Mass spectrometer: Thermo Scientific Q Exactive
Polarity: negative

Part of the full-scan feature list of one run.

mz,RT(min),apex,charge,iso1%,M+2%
331.480,2.87,5.7e5,-,-,-
145.051,2.89,4.7e5,-,-,-
438.485,2.89,1.9e5,-,-,-
254.080,2.89,1.9e5,-,-,-
275.481,2.90,2.6e5,-,-,-
327.486,2.92,5.8e5,-,-,-
488.493,2.92,2.6e5,-,-,-
695.333,2.92,1.9e5,-,-,-
158.082,2.93,4.1e5,-,-,-
201.041,2.94,2.0e5,-,-,-
218.104,2.94,9.6e5,-,-,-
464.302,2.94,4.9e5,-,-,-
490.490,2.94,3.5e5,-,-,-
844.567,2.94,2.6e5,-,-,-
173.082,2.94,2.3e5,-,-,-
816.533,2.95,1.1e6,1,51,38
96.922,2.95,7.5e5,-,-,-
121.031,2.95,2.5e5,-,-,-
131.035,2.95,2.2e5,-,-,-
792.533,2.95,4.2e5,1,48,-
99.009,2.96,2.6e5,-,-,-
144.870,2.96,2.3e5,-,-,-
113.025,2.96,2.1e5,-,-,-
103.040,2.97,4.2e5,-,-,-
75.009,2.97,1.1e6,-,-,-
90.019,2.98,2.1e5,-,-,-
77.015,2.98,2.0e5,-,-,-
117.056,3.00,3.0e5,-,-,-
108.029,3.00,1.9e5,-,-,-
200.932,3.01,2.4e5,-,-,-
123.048,3.02,3.6e5,-,-,-
277.130,3.02,3.0e5,-,-,-
198.954,3.02,2.9e5,-,-,-
146.867,3.02,2.4e5,-,-,-
85.030,3.02,2.2e5,-,-,-
92.035,3.02,3.2e5,-,-,-
88.004,3.02,1.9e5,-,-,-
159.086,3.03,2.8e5,-,-,-
330.919,3.03,2.3e5,-,-,-
116.973,3.05,7.0e5,-,-,-
122.033,3.06,2.5e5,-,-,-
130.087,3.06,1.3e6,-,-,-
105.038,3.06,3.2e5,-,-,-
118.970,3.06,2.6e5,-,-,-
252.942,3.06,2.1e5,-,-,-
208.935,3.07,5.1e5,-,-,-
128.035,3.07,3.2e5,-,-,-
134.047,3.07,3.1e5,-,-,-
840.577,3.13,2.7e5,-,-,-
116.072,3.14,7.6e5,-,-,-
210.932,3.16,2.2e5,-,-,-
106.041,3.17,2.7e5,-,-,-
86.000,3.25,1.5e6,-,-,-
179.038,3.25,3.6e5,-,-,-
120.038,3.25,2.6e5,-,-,-
159.066,3.31,2.3e5,-,-,-
263.097,3.34,1.8e5,-,-,-
175.025,3.35,2.6e5,-,-,-
94.981,3.38,3.3e5,-,-,-
119.017,3.39,2.9e5,-,-,-
138.020,3.40,2.5e5,-,-,-
87.045,3.43,3.9e5,-,-,-
159.065,3.46,5.3e5,-,-,-
95.025,3.50,2.9e5,-,-,-
159.066,3.56,2.6e5,-,-,-
329.483,3.56,4.9e5,-,-,-
463.988,3.56,1.8e5,-,-,-
331.480,3.57,2.5e5,-,-,-
327.486,3.57,2.0e5,-,-,-
328.485,3.58,3.9e5,-,-,-
460.993,3.58,2.7e5,-,-,-
355.985,3.58,3.7e5,-,-,-
409.986,3.58,2.5e5,-,-,-
357.982,3.58,2.3e5,-,-,-
330.482,3.59,3.7e5,-,-,-
330.919,3.60,2.4e5,-,-,-
106.041,3.67,3.9e5,-,-,-
83.025,3.67,2.0e5,-,-,-
186.104,3.69,2.1e5,-,-,-
281.249,3.72,1.2e6,1,19,-
248.080,3.72,4.1e5,-,-,-
265.148,3.72,3.5e5,-,-,-
769.503,3.72,2.0e5,1,47,-
253.218,3.73,7.3e5,1,17,-
269.249,3.73,3.9e5,1,20,-
417.323,3.73,1.5e6,1,25,5
311.169,3.73,8.4e5,1,18,-
396.349,3.73,3.0e5,1,25,-
219.176,3.73,2.9e5,1,15,-
284.268,3.74,1.4e6,-,-,-
339.200,3.74,4.8e5,-,-,-
297.153,3.74,4.1e5,-,-,-
144.046,3.74,1.4e6,1,8,-
325.185,3.74,6.9e5,-,-,-
395.275,3.75,2.0e5,1,31,-
393.278,3.76,5.7e5,-,-,-
130.066,3.76,1.9e5,-,-,-
241.218,3.77,6.0e5,-,-,-
135.045,3.78,6.0e5,-,-,-
118.001,3.78,2.0e5,-,-,-
255.197,3.79,5.2e5,-,-,-
126.905,3.81,3.1e5,-,-,-
227.202,3.82,9.3e5,-,-,-
372.304,3.82,2.2e5,-,-,-
275.114,3.83,3.1e5,-,-,-
106.041,3.83,2.4e5,-,-,-
98.949,3.83,6.4e5,-,-,-
100.946,3.83,2.0e5,-,-,-
245.067,3.85,3.0e5,-,-,-
199.170,3.85,9.7e5,1,12,-
229.145,3.85,6.4e5,1,14,-
293.176,3.86,1.0e6,-,-,-
223.997,3.86,5.1e5,-,-,-
208.986,3.86,2.3e5,-,-,-
273.098,3.87,4.6e5,1,16,-
341.234,3.87,1.9e5,1,24,-
329.153,3.88,3.3e5,1,20,34
294.179,3.88,1.8e5,-,-,-
297.244,3.88,2.5e5,1,23,-
269.213,3.89,5.1e5,1,17,-
277.130,3.89,3.4e5,-,-,-
171.030,3.89,2.8e5,-,-,-
185.155,3.89,2.2e5,-,-,-
215.056,3.90,3.5e5,-,-,-
116.004,3.90,3.1e5,-,-,-
325.106,3.90,2.7e5,-,-,-
289.130,3.91,9.4e5,1,15,-
243.160,3.93,3.9e5,-,-,-
253.085,3.93,2.6e5,-,-,-
171.139,3.93,7.5e5,1,13,-
309.112,3.93,2.6e5,-,-,-
172.041,3.93,2.2e5,-,-,-
217.108,3.94,4.8e5,1,11,-
299.078,3.94,3.2e5,-,-,-
274.138,3.94,2.6e5,-,-,-
159.030,3.94,2.4e5,-,-,-
299.260,3.95,2.8e5,-,-,-
345.156,3.95,2.2e5,-,-,-
217.072,3.95,2.1e5,-,-,-
241.181,3.96,2.6e5,-,-,-
287.114,3.97,4.1e5,1,15,-
161.009,3.97,7.8e5,-,-,-
275.150,3.97,2.5e5,-,-,-
250.001,3.97,2.0e5,-,-,-
253.145,3.98,6.0e5,1,16,-
359.172,3.98,3.8e5,-,-,-
422.163,3.98,3.3e5,1,30,-
311.127,3.98,2.7e5,-,-,-
311.223,3.98,1.9e5,-,-,-
117.019,3.98,1.2e6,-,-,-
148.041,3.98,4.4e5,-,-,-
227.166,3.99,1.3e6,1,14,-
177.041,3.99,4.6e5,-,-,-
241.108,3.99,4.3e5,-,-,-
149.061,3.99,3.7e5,-,-,-
271.228,3.99,3.4e5,-,-,-
243.088,3.99,3.3e5,-,-,-
343.177,3.99,3.3e5,-,-,-
299.114,3.99,3.0e5,-,-,-
159.103,3.99,2.7e5,-,-,-
379.153,3.99,1.9e5,-,-,-
315.109,3.99,1.9e5,-,-,-
143.108,4.00,1.6e6,1,8,-
255.088,4.00,1.1e6,1,13,-
512.269,4.00,5.6e5,-,-,-
301.130,4.00,4.3e5,-,-,-
313.203,4.00,3.7e5,-,-,-
163.077,4.00,3.6e5,-,-,-
189.041,4.00,3.4e5,-,-,-
201.041,4.00,3.1e5,-,-,-
283.192,4.00,3.0e5,-,-,-
287.187,4.00,2.7e5,-,-,-
249.127,4.00,2.5e5,-,-,-
313.131,4.00,2.5e5,-,-,-
333.092,4.00,2.4e5,-,-,-
271.083,4.00,2.2e5,-,-,-
331.140,4.00,2.0e5,-,-,-
269.176,4.00,3.9e5,-,-,-
179.035,4.00,2.3e5,-,-,-
317.125,4.00,2.3e5,-,-,-
341.161,4.00,1.9e5,-,-,-
299.187,4.01,1.3e6,1,18,-
202.091,4.01,8.9e5,-,-,-
113.061,4.01,4.4e5,-,-,-
335.163,4.01,4.2e5,-,-,-
241.031,4.01,3.9e5,-,-,-
269.103,4.01,3.8e5,-,-,-
313.166,4.01,3.2e5,-,-,-
369.301,4.01,2.9e5,-,-,-
315.182,4.01,2.5e5,-,-,-
285.098,4.01,2.5e5,-,-,-
303.109,4.01,2.5e5,-,-,-
226.122,4.01,1.8e5,-,-,-
259.119,4.01,1.6e6,1,14,-
257.103,4.01,1.3e6,-,-,-
229.108,4.01,1.1e6,1,13,-
265.075,4.01,1.1e6,1,9,-
507.273,4.01,7.3e5,1,30,-
257.140,4.01,7.0e5,1,19,-
271.119,4.01,6.9e5,-,-,-
255.160,4.01,6.8e5,1,14,-
259.083,4.01,5.8e5,1,12,-
227.093,4.01,5.4e5,-,-,-
187.061,4.01,4.6e5,-,-,-
239.129,4.01,4.5e5,-,-,-
299.150,4.01,4.5e5,1,21,-
185.082,4.01,4.1e5,-,-,-
123.045,4.01,4.0e5,-,-,-
255.124,4.01,3.8e5,-,-,-
285.135,4.01,3.8e5,-,-,-
185.046,4.01,3.6e5,-,-,-
315.146,4.01,3.5e5,-,-,-
271.155,4.01,3.5e5,-,-,-
229.072,4.01,3.5e5,-,-,-
211.134,4.01,3.5e5,-,-,-
555.273,4.01,3.2e5,1,32,-
283.119,4.01,3.1e5,-,-,-
241.012,4.01,3.1e5,-,-,-
297.171,4.01,3.0e5,-,-,-
239.093,4.01,2.9e5,-,-,-
277.122,4.01,2.5e5,-,-,-
341.197,4.01,2.5e5,-,-,-
327.146,4.01,2.5e5,-,-,-
141.056,4.01,2.4e5,-,-,-
125.061,4.01,2.3e5,-,-,-
357.156,4.01,2.3e5,-,-,-
287.150,4.01,2.3e5,-,-,-
357.192,4.01,2.1e5,-,-,-
395.148,4.01,2.1e5,-,-,-
313.239,4.01,2.1e5,-,-,-
271.192,4.01,2.1e5,-,-,-
297.099,4.01,1.9e5,-,-,-
513.272,4.01,1.9e5,-,-,-
357.229,4.01,1.9e5,-,-,-
327.182,4.01,1.9e5,-,-,-
129.092,4.02,1.4e6,-,-,-
243.124,4.02,9.9e5,1,15,-
231.088,4.02,7.4e5,1,11,-
199.134,4.02,7.3e5,1,13,-
187.098,4.02,6.2e5,-,-,-
283.155,4.02,5.4e5,1,18,-
197.082,4.02,4.3e5,-,-,-
297.135,4.02,3.0e5,-,-,-
329.161,4.02,2.6e5,-,-,-
295.096,4.02,2.4e5,-,-,-
153.092,4.02,2.2e5,-,-,-
763.513,4.02,2.0e5,-,-,-
307.096,4.02,1.8e5,-,-,-
157.051,4.02,1.2e6,1,10,-
167.035,4.02,6.0e5,-,-,-
233.103,4.02,4.8e5,-,-,-
285.171,4.02,3.0e5,-,-,-
183.066,4.02,2.8e5,-,-,-
229.181,4.02,2.7e5,-,-,-
335.127,4.02,2.5e5,-,-,-
269.140,4.02,2.3e5,-,-,-
203.056,4.02,2.1e5,-,-,-
145.087,4.03,5.7e5,-,-,-
245.103,4.03,5.1e5,-,-,-
185.118,4.03,4.4e5,-,-,-
227.129,4.03,4.3e5,-,-,-
145.014,4.03,3.1e5,-,-,-
201.113,4.03,2.8e5,-,-,-
203.093,4.03,2.7e5,-,-,-
106.041,4.03,2.6e5,-,-,-
169.051,4.03,2.6e5,-,-,-
171.066,4.03,2.1e5,-,-,-
279.101,4.03,1.9e5,-,-,-
868.608,4.04,3.4e5,1,59,-
201.077,4.04,2.7e5,-,-,-
864.532,4.04,2.3e5,1,55,44
840.533,4.04,1.1e6,1,52,42
840.577,4.04,1.0e6,1,48,14
818.532,4.04,7.2e5,1,45,-
864.577,4.04,6.4e5,1,54,-
844.566,4.04,5.3e5,-,-,-
333.111,4.04,4.4e5,1,18,37
762.509,4.04,4.1e5,-,-,-
334.252,4.04,3.9e5,-,-,-
97.066,4.04,3.6e5,-,-,-
199.061,4.04,2.5e5,-,-,-
738.509,4.04,2.3e5,1,49,-
136.077,4.04,2.3e5,-,-,-
846.563,4.05,2.3e5,1,49,-
817.536,4.06,9.5e5,-,-,-
816.576,4.06,4.0e5,1,43,-
159.066,4.06,3.1e5,-,-,-
357.982,4.06,2.9e5,-,-,-
136.892,4.06,2.9e5,-,-,-
353.988,4.06,2.1e5,-,-,-
134.895,4.07,9.3e5,-,-,-
313.100,4.07,3.7e5,-,-,-
426.186,4.09,3.6e5,1,32,35
792.533,4.10,9.7e5,1,51,40
845.569,4.10,2.4e5,-,-,-
181.062,4.13,1.9e5,-,-,-
406.435,4.16,3.5e5,1,26,-
535.118,4.16,3.4e5,-,-,-
478.121,4.17,1.0e6,-,-,-
218.104,4.17,2.4e5,-,-,-
71.014,4.17,1.1e6,1,5,-
378.132,4.17,4.2e5,-,-,-
116.973,4.17,4.1e5,-,-,-
849.319,4.18,6.1e5,1,59,45
406.427,4.18,5.1e5,1,25,-
885.295,4.18,2.9e5,1,68,71
533.121,4.19,1.1e6,1,29,-
159.067,4.19,3.2e5,-,-,-
976.273,4.19,2.7e5,1,59,64
405.905,4.20,4.8e5,1,26,-
588.122,4.20,2.1e5,-,-,-
480.118,4.20,6.3e5,-,-,-
532.127,4.20,3.3e5,-,-,-
405.915,4.20,2.3e5,-,-,-
479.124,4.21,2.8e5,-,-,-
974.275,4.21,1.9e5,1,60,-
531.124,4.22,1.1e6,-,-,-
586.125,4.22,4.5e5,1,36,-
584.127,4.22,3.2e5,-,-,-
406.423,4.25,2.9e5,-,-,-
106.041,4.32,5.0e5,-,-,-
106.041,4.40,4.9e5,-,-,-
405.906,4.51,2.8e5,1,26,-
332.059,4.52,1.9e5,-,-,-
406.429,4.53,2.5e5,-,-,-
146.025,4.54,3.2e5,-,-,-
330.919,4.71,2.8e5,-,-,-
106.041,4.89,2.7e5,-,-,-
252.942,5.16,2.4e5,-,-,-
106.041,5.24,2.8e5,-,-,-
171.103,5.28,9.1e5,-,-,-
199.098,5.57,2.9e5,-,-,-
514.285,6.02,3.4e5,-,-,-
127.077,6.15,2.0e5,-,-,-
206.040,6.30,2.2e5,-,-,-
100.946,6.31,1.9e5,-,-,-
169.070,6.34,2.2e5,-,-,-
98.949,6.37,4.3e5,-,-,-
696.665,6.39,4.3e5,-,-,-
204.043,6.42,6.7e5,-,-,-
800.008,6.42,1.9e5,-,-,-
677.666,6.46,2.0e5,-,-,-
803.337,6.48,2.4e5,-,-,-
946.009,6.55,1.9e5,-,-,-
641.664,6.56,2.9e5,-,-,-
837.507,6.57,2.3e5,-,-,-
658.667,6.60,2.6e5,-,-,-
802.005,6.61,3.2e5,-,-,-
838.506,6.61,2.0e5,-,-,-
642.330,6.61,2.8e5,-,-,-
481.323,6.69,3.9e5,-,-,-
837.008,6.71,3.6e5,-,-,-
693.336,6.79,4.3e5,-,-,-
766.670,6.79,2.5e5,-,-,-
838.007,6.81,6.8e5,-,-,-
517.324,6.81,4.9e5,-,-,-
496.994,6.81,4.8e5,-,-,-
835.343,6.81,2.4e5,-,-,-
658.000,6.81,2.1e5,-,-,-
766.004,6.82,3.0e5,-,-,-
588.661,6.82,2.4e5,-,-,-
781.675,6.82,1.9e5,-,-,-
427.654,6.82,5.9e5,-,-,-
409.321,6.82,3.2e5,-,-,-
496.328,6.82,2.8e5,-,-,-
428.320,6.83,5.1e5,-,-,-
241.031,6.85,2.4e5,-,-,-
70.927,6.85,2.0e5,-,-,-
586.664,6.86,1.9e5,-,-,-
208.986,6.86,3.7e5,-,-,-
587.329,6.86,2.1e5,-,-,-
582.378,6.87,4.5e5,1,39,-
528.309,6.87,4.3e5,1,29,-
885.551,6.87,2.1e5,-,-,-
557.303,6.87,5.6e5,-,-,-
544.318,6.87,4.3e5,-,-,-
508.341,6.87,3.3e5,-,-,-
296.617,6.87,3.0e5,-,-,-
482.654,6.87,2.8e5,-,-,-
528.286,6.87,2.4e5,-,-,-
226.013,6.87,2.2e5,-,-,-
933.534,6.87,1.8e5,-,-,-
313.239,6.87,1.8e5,-,-,-
514.285,6.88,1.1e6,1,33,21
476.279,6.88,6.8e5,1,38,-
478.295,6.88,5.2e5,-,-,-
604.318,6.88,3.0e5,-,-,-
488.247,6.88,2.6e5,-,-,-
504.310,6.88,2.2e5,-,-,-
231.087,6.88,4.1e5,-,-,-
319.177,6.88,2.2e5,-,-,-
410.201,6.88,2.0e5,-,-,-
462.287,6.88,2.0e5,-,-,-
392.319,6.88,1.9e5,-,-,-
619.290,6.89,1.5e6,1,36,11
524.300,6.89,7.1e5,1,31,37
568.267,6.89,2.1e5,-,-,-
192.067,6.89,4.7e5,-,-,-
496.269,6.89,3.7e5,-,-,-
463.655,6.89,3.2e5,-,-,-
